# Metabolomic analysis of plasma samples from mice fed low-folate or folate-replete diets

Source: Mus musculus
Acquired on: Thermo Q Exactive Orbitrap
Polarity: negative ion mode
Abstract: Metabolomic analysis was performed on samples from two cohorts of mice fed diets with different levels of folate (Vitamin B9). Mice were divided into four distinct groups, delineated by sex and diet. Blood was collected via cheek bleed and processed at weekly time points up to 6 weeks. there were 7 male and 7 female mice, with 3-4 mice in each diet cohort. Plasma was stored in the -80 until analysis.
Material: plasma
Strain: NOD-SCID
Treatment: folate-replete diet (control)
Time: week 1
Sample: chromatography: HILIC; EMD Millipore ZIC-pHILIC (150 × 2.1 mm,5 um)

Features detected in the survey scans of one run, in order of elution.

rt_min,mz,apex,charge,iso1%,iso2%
8.80,135.895,5.7e4,-,-,-
8.82,379.070,4.4e5,1,14,-
8.82,160.842,2.1e5,-,-,-
8.82,202.073,1.9e5,-,-,-
8.82,228.000,1.5e5,-,-,-
8.82,157.051,1.5e5,-,-,-
8.82,187.098,1.5e5,-,-,-
8.82,176.826,1.1e5,-,-,-
8.82,152.872,9.7e4,-,-,-
8.82,244.083,8.3e4,-,-,-
8.82,201.077,7.4e4,-,-,-
8.82,297.244,6.8e4,-,-,-
8.82,146.046,4.4e4,-,-,-
8.84,88.040,5.0e5,-,-,-
8.84,134.895,3.8e5,-,-,-
8.84,99.009,2.4e5,-,-,-
8.84,162.839,2.4e5,-,-,-
8.84,138.860,2.4e5,-,-,-
8.84,173.829,2.0e5,-,-,-
8.84,208.987,1.6e5,-,-,-
8.84,216.945,1.1e5,-,-,-
8.84,185.013,1.1e5,-,-,-
8.84,164.837,1.0e5,-,-,-
8.84,215.056,1.0e5,-,-,-
8.84,321.084,8.8e4,-,-,-
8.84,220.808,7.8e4,-,-,-
8.84,468.154,6.1e4,-,-,-
8.84,873.609,5.9e4,-,-,-
8.84,284.030,5.2e4,-,-,-
8.84,213.078,5.2e4,-,-,-
8.86,306.101,4.6e5,-,-,-
8.86,195.811,4.0e5,-,-,-
8.86,80.965,3.8e5,-,-,-
8.86,74.025,1.7e5,-,-,-
8.86,305.104,1.3e5,-,-,-
8.86,303.234,1.3e5,-,-,-
8.86,159.067,1.2e5,-,-,-
8.86,214.998,1.1e5,-,-,-
8.86,274.105,8.2e4,-,-,-
8.86,82.954,7.3e4,-,-,-
